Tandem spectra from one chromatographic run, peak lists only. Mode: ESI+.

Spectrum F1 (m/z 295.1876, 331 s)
# strong [25-100%]
96.105, 142.003, 160.133, 285.066, 293.240
# medium [5-25%]
100.078, 121.095, 161.136, 163.072, 183.110, 195.142, 200.959, 206.150, 233.230, 234.140, 251.233, 253.097, 257.239, 263.240, 274.168, 277.220, 279.229, 293.133
# weak [0-5%]
279.173

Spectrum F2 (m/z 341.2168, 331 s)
# strong [25-100%]
106.873, 136.008, 145.108, 155.108, 169.089, 225.214, 231.208, 234.189, 251.097, 261.139, 282.983, 291.265, 294.108, 294.217, 299.174, 307.183, 308.292, 309.279, 309.779, 311.210, 324.228, 325.186, 339.250
# medium [5-25%]
137.827, 141.051, 242.245, 278.286, 280.954, 288.287, 306.269, 307.151, 307.880, 313.063, 325.209, 325.236, 326.293

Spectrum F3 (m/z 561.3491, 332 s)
# strong [25-100%]
125.100, 154.086, 167.076, 177.042, 194.129, 211.096, 221.080, 222.141, 245.128, 262.001, 279.186, 285.187, 299.253, 307.130, 317.168, 331.160, 331.203, 351.132, 353.223, 355.238, 369.188, 421.259, 437.227, 445.543, 453.306, 472.150, 503.299, 511.152, 513.580, 527.327, 528.310, 541.321, 555.836, 559.332, 559.365, 559.401

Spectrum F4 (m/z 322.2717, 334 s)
# strong [25-100%]
151.072, 156.039, 196.128, 198.131, 213.160, 228.980, 263.165, 301.139, 303.205, 307.189, 319.209, 322.275

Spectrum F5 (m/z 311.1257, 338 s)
# strong [25-100%]
142.939, 149.059, 311.125
# medium [5-25%]
97.104, 105.070, 107.087, 111.078, 115.030, 121.060, 127.045, 135.015, 141.070, 143.816, 144.931, 163.080, 169.822, 173.137, 175.091, 177.130, 209.158, 211.169, 223.121, 227.066, 233.164, 235.171, 247.202, 252.240, 257.227, 276.212, 277.221, 291.191, 293.210, 295.222, 309.159, 309.209, 309.363

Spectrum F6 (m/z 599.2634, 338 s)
# strong [25-100%]
111.084, 141.089, 162.108, 183.107, 192.121, 207.140, 237.107, 240.119, 245.141, 281.189, 286.274, 298.050, 300.291, 311.120, 312.133, 337.104, 337.270, 338.274, 339.300, 361.202, 379.209, 387.243, 394.265, 395.245, 407.216, 446.267, 454.761, 561.307, 565.341, 579.392, 596.436, 596.493, 597.322
# medium [5-25%]
109.100, 281.152, 336.794

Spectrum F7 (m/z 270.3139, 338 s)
# strong [25-100%]
121.060, 158.959, 163.149, 177.117, 183.088, 185.060, 210.190, 224.211, 235.226, 246.099, 254.083, 270.317
# medium [5-25%]
121.106, 226.922, 244.251

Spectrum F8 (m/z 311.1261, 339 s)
# strong [25-100%]
142.938, 144.935, 182.031, 253.313, 259.873, 275.202, 278.107, 293.205, 309.201, 311.129
# medium [5-25%]
97.081, 115.056, 120.118, 134.846, 134.948, 147.080, 160.945, 169.099, 195.145, 215.062, 230.020, 234.850, 251.106, 251.154, 295.188

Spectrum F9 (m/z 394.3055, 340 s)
# strong [25-100%]
109.079, 110.962, 130.007, 131.053, 136.919, 148.028, 149.020, 158.069, 167.035, 188.117, 197.194, 225.180, 254.229, 259.174, 265.087, 288.801, 311.124, 311.175, 333.202, 342.887, 353.168, 357.226, 372.165, 373.403, 373.456, 377.285, 379.263, 379.329, 391.200, 391.251, 391.306, 391.936, 392.204, 392.240, 394.311

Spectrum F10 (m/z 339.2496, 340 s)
# strong [25-100%]
337.104, 339.250
# medium [5-25%]
97.037, 105.033, 136.923, 151.112, 155.103, 159.077, 169.102, 183.236, 189.088, 217.160, 223.862, 245.197, 248.126, 257.157, 263.240, 272.881, 272.947, 275.283, 277.178, 280.135, 281.178, 282.933, 291.204, 293.218, 299.161, 301.205, 304.155, 305.104, 305.211, 319.181, 323.121, 335.309, 337.192, 337.239

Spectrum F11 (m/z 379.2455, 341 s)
# strong [25-100%]
183.139, 358.212, 377.227, 377.266, 379.246
# medium [5-25%]
124.092, 151.043, 159.122, 169.135, 175.937, 183.099, 195.123, 203.183, 215.088, 245.138, 249.136, 250.079, 256.219, 279.233, 287.170, 291.085, 310.764, 333.180, 336.096, 340.246, 355.164, 358.713, 360.283, 361.235, 364.135, 376.671, 377.188, 377.328
# weak [0-5%]
248.248, 249.105, 377.084

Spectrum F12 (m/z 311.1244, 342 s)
# strong [25-100%]
142.938, 311.124
# medium [5-25%]
121.095, 125.096, 136.925, 137.062, 146.104, 147.112, 148.906, 158.124, 160.947, 163.110, 168.975, 177.920, 181.058, 191.105, 223.163, 224.139, 227.062, 246.092, 265.216, 268.262, 273.213, 275.171, 288.707, 291.225, 293.201, 293.242, 294.245, 295.222, 308.174, 309.132
# weak [0-5%]
251.198, 254.115

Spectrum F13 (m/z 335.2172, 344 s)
# strong [25-100%]
335.220
# medium [5-25%]
88.113, 139.040, 140.110, 167.069, 170.113, 179.108, 193.088, 200.027, 203.143, 204.103, 212.133, 243.030, 257.153, 273.182, 292.085, 294.156, 315.236, 330.317, 333.204, 333.313
# weak [0-5%]
177.042

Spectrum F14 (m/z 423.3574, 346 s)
# strong [25-100%]
320.294, 321.299
# medium [5-25%]
93.074, 169.058, 172.175, 209.138, 242.162, 296.064, 331.171, 421.290, 423.355
# weak [0-5%]
107.087, 154.123, 187.054, 199.161, 204.186, 207.054, 243.999, 247.756, 249.224, 263.230, 269.166, 276.116, 283.167, 295.096, 313.250, 321.086, 321.337, 339.250, 341.150, 346.082, 364.150, 398.349, 406.176, 406.309, 421.218

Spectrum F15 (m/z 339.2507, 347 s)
# strong [25-100%]
119.019, 121.881, 155.116, 161.071, 220.090, 243.179, 251.018, 258.976, 268.158, 272.122, 277.102, 279.210, 282.267, 299.163, 303.226, 336.053, 337.109, 339.249
# medium [5-25%]
177.169, 181.058, 189.112, 197.205, 280.148, 281.215, 287.123, 299.236, 299.922, 302.222, 304.239, 322.314, 323.219, 337.163, 337.214

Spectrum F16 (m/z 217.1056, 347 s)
# strong [25-100%]
110.011, 128.988, 174.893, 183.180, 185.103, 215.047, 217.103
# medium [5-25%]
144.973, 172.044, 174.959, 174.988, 175.009, 176.968, 197.110, 215.085, 215.249

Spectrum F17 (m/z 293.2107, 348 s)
# strong [25-100%]
160.134, 179.111, 212.003, 275.202, 275.237, 293.209
# medium [5-25%]
91.055, 103.945, 112.078, 121.102, 140.108, 160.039, 161.099, 161.131, 162.133, 166.812, 177.127, 217.145, 217.198, 223.135, 257.192, 259.238, 267.982, 277.217, 290.207, 291.157, 291.180, 291.225
# weak [0-5%]
207.028

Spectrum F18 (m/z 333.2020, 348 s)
# strong [25-100%]
135.005, 140.042, 217.151, 219.132, 277.085, 285.143, 290.200, 296.293, 315.193, 316.195, 318.151, 331.138, 331.183, 333.205
# medium [5-25%]
313.218
# weak [0-5%]
274.903

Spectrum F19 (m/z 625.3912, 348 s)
# strong [25-100%]
83.945, 125.919, 133.091, 176.043, 193.129, 217.086, 227.125, 231.135, 242.156, 255.172, 268.911, 309.118, 309.209, 330.983, 340.173, 379.228, 390.240, 397.234, 403.178, 421.263, 423.287, 427.898, 452.167, 499.712, 537.218, 549.292, 569.493, 606.533, 607.749, 609.325, 609.384, 619.878, 622.333, 622.924, 623.351, 625.397

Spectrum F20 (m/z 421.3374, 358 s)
# strong [25-100%]
421.341
# medium [5-25%]
107.966, 115.963, 123.048, 139.010, 140.914, 153.100, 197.096, 209.060, 247.233, 249.117, 251.223, 252.268, 255.093, 260.197, 279.156, 287.190, 289.201, 296.290, 305.194, 319.288, 320.295, 335.312, 339.186, 341.235, 343.127, 344.116, 363.186, 363.338, 374.091, 377.127, 384.193, 385.259, 403.298, 419.240, 419.292

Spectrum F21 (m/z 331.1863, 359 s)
# strong [25-100%]
289.150, 331.187
# medium [5-25%]
97.102, 149.129, 183.104, 195.142, 207.097, 209.115, 215.263, 246.777, 255.225, 268.265, 279.206, 292.204, 294.272, 296.293, 307.151, 310.148, 312.669, 329.066, 329.186, 329.254, 329.330
# weak [0-5%]
89.074, 194.196, 265.962

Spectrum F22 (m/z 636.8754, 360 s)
# strong [25-100%]
133.084, 187.114, 200.153, 221.131, 227.197, 231.124, 282.184, 337.993, 355.202, 367.168, 381.208, 401.689, 485.774, 504.296, 530.174, 531.293, 544.146, 547.344, 592.359, 604.369, 613.375, 620.324, 631.877, 633.354, 633.876, 634.321, 634.384, 636.872
# medium [5-25%]
207.185, 351.214, 367.119, 467.750, 483.859, 625.396, 633.444

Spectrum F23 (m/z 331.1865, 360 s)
# strong [25-100%]
331.188
# medium [5-25%]
104.108, 105.970, 135.006, 136.120, 165.130, 198.992, 209.115, 210.167, 222.106, 225.120, 232.001, 237.217, 246.105, 250.058, 251.264, 253.218, 265.985, 271.230, 284.126, 289.155, 311.193, 312.268, 312.990, 313.194, 314.205, 329.171, 329.258
# weak [0-5%]
148.098, 312.676, 320.124

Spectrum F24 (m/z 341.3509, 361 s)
# strong [25-100%]
296.296, 297.298, 341.354
# medium [5-25%]
82.094, 106.052, 153.060, 197.158, 239.241, 255.179, 256.901, 262.114, 277.218, 283.285, 308.272, 308.712, 322.309, 326.185, 328.911, 339.212, 339.254, 339.286, 339.337
# weak [0-5%]
128.153, 278.009

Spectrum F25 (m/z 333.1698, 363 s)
# strong [25-100%]
253.213
# medium [5-25%]
105.070, 133.088, 139.005, 167.004, 169.014, 190.093, 210.120, 213.027, 220.064, 235.177, 249.164, 252.164, 253.154, 254.226, 277.218, 285.059, 287.133, 295.178, 312.725, 313.183, 314.304, 316.878, 330.335, 331.095, 331.174, 331.334

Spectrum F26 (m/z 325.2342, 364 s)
# strong [25-100%]
98.986, 111.118, 187.150, 191.140, 216.954, 231.226, 240.088, 252.069, 255.121, 263.056, 265.181, 269.211, 278.219, 279.113, 281.297, 285.266, 303.288, 307.214, 314.961, 323.283, 325.232
# medium [5-25%]
109.111, 125.865, 166.077, 323.201

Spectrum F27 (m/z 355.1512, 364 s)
# strong [25-100%]
355.153
# medium [5-25%]
137.133, 247.239, 296.296, 313.182, 321.311, 338.353
# weak [0-5%]
101.040, 123.114, 124.998, 125.018, 126.017, 139.078, 142.937, 153.038, 153.060, 169.190, 170.019, 174.097, 184.170, 269.242, 295.225, 297.294, 308.198, 308.831, 313.116, 314.279, 323.247, 331.289, 336.326, 339.355, 340.199, 352.763, 353.175, 353.224, 353.254

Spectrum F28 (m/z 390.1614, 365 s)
# strong [25-100%]
131.085, 133.086, 144.088, 150.025, 209.169, 213.111, 221.113, 223.136, 224.133, 239.127, 252.177, 253.225, 256.246, 274.128, 286.112, 295.150, 307.221, 313.208, 325.190, 329.214, 329.250, 332.215, 333.162, 335.160, 339.285, 347.124, 349.131, 349.694, 358.163, 366.337, 367.140, 373.299, 378.845, 385.158, 387.332, 388.241

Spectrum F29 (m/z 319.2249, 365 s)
# strong [25-100%]
118.969, 125.020, 174.183, 182.128, 188.126, 205.156, 212.049, 249.111, 299.171, 299.202, 317.284, 317.315, 319.224
# medium [5-25%]
147.116, 179.988, 222.097, 298.280, 299.314, 301.221, 317.098, 317.200

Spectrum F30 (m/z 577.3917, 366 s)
# strong [25-100%]
220.155, 241.868, 261.110, 279.123, 287.194, 367.144, 369.223, 440.730, 474.298, 574.296, 575.281, 575.354, 577.394
# medium [5-25%]
127.076, 131.071, 133.104, 142.934, 211.068, 211.094, 218.170, 219.126, 247.086, 267.191, 275.144, 279.196, 280.141, 281.282, 305.142, 305.201, 325.362, 335.178, 385.190, 435.257, 461.153, 488.119, 493.193

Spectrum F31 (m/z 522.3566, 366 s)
# strong [25-100%]
119.087, 128.913, 141.089, 177.108, 177.164, 184.076, 185.096, 208.905, 232.135, 234.143, 239.158, 243.138, 250.136, 254.143, 254.892, 270.244, 270.270, 295.154, 309.219, 333.158, 357.297, 370.329, 443.303, 444.297, 444.678, 461.149, 463.794, 493.375, 497.756, 504.359, 505.332, 505.369, 507.512, 519.324, 519.407, 520.233

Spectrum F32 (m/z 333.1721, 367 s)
# strong [25-100%]
240.891, 253.214, 296.149, 315.187
# medium [5-25%]
97.969, 179.204, 195.115, 209.146, 213.102, 264.960, 273.121, 294.187, 295.215, 298.266, 313.176, 331.178, 331.218
# weak [0-5%]
304.760

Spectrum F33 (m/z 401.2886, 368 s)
# strong [25-100%]
401.285
# medium [5-25%]
119.085, 123.121, 125.098, 220.826, 221.229, 239.155, 241.150, 253.183, 274.972, 281.242, 283.147, 283.214, 283.260, 286.186, 296.295, 297.293, 298.283, 311.214, 325.243, 335.254, 338.344, 339.205, 340.246, 341.202, 341.235, 358.148, 363.072, 374.195, 382.370, 384.264, 386.295, 398.889, 399.243, 399.305, 399.340

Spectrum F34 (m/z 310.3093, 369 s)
# strong [25-100%]
79.072, 131.096, 153.132, 165.122, 169.117, 223.835, 230.944, 232.165, 251.144, 255.153, 280.300, 282.341, 290.166, 291.192, 292.186, 310.309
# medium [5-25%]
247.167, 263.204

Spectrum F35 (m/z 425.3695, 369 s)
# strong [25-100%]
322.309
# medium [5-25%]
80.021, 83.977, 95.085, 116.106, 119.050, 131.149, 145.100, 146.059, 155.830, 173.085, 189.978, 192.110, 194.121, 206.121, 217.080, 233.191, 247.833, 249.177, 253.141, 259.876, 261.193, 308.296, 323.310, 324.318, 325.326, 335.258, 358.208, 365.138, 367.137, 369.134, 385.193, 409.275, 423.237, 423.281, 425.369

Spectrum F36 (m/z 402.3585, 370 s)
# strong [25-100%]
97.028, 100.082, 163.073, 253.122, 283.264, 284.265, 294.306, 297.198, 297.293, 312.060, 333.198, 345.250, 349.188, 361.156, 371.958, 380.174, 383.227, 384.904, 400.239, 400.294, 400.337, 400.375, 402.357
# medium [5-25%]
245.072, 245.094, 291.191, 296.300, 299.030, 317.204, 348.203, 355.228, 359.701, 368.256, 392.717, 400.736

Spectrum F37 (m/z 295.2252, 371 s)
# strong [25-100%]
75.936, 99.109, 109.106, 123.116, 142.127, 160.135, 161.137, 161.923, 164.947, 205.998, 221.119, 230.993, 235.094, 249.224, 250.136, 259.161, 260.207, 293.207, 293.238, 295.223
# medium [5-25%]
185.916

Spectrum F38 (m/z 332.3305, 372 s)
# strong [25-100%]
91.069, 112.990, 206.787, 239.232, 253.233, 256.834, 301.139, 318.030, 330.221, 330.329, 332.332
# medium [5-25%]
120.073, 123.121, 136.078, 149.134, 187.030, 188.183, 214.181, 220.014, 244.923, 257.243, 261.943, 265.032, 273.022, 280.178, 286.132, 289.157, 290.169, 294.146, 296.790, 310.168, 312.173, 313.176, 313.264, 327.732, 330.751

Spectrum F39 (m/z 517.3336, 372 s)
# strong [25-100%]
141.125, 190.032, 275.118, 321.240, 338.278, 457.221, 494.759, 507.666, 509.987, 515.297, 515.345, 515.384, 517.328
# medium [5-25%]
138.084, 142.072, 173.100, 211.149, 225.156, 227.161, 245.144, 283.261, 293.208, 352.170, 379.275, 392.205, 416.660, 422.829, 423.226, 459.382, 471.334, 475.308, 481.337, 482.311, 490.792, 497.339, 515.481

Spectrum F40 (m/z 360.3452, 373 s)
# strong [25-100%]
95.999, 110.094, 121.062, 129.058, 151.121, 153.021, 163.070, 187.133, 203.183, 210.958, 221.078, 285.271, 314.188, 317.204, 325.326, 341.187, 342.335, 343.145, 345.257, 360.345
# medium [5-25%]
76.933, 181.047, 246.114, 263.259, 299.167, 300.201, 316.247, 324.261, 324.332, 339.839, 341.257, 342.206, 343.326, 344.034

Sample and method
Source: Homo sapiens
Acquired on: maXis
Clinical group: healthy
Material: skin swab
Extract: ethanol-water (1:1)
Method: electrospray ionization (positive), C18 reverse phase, maXis Impact
Data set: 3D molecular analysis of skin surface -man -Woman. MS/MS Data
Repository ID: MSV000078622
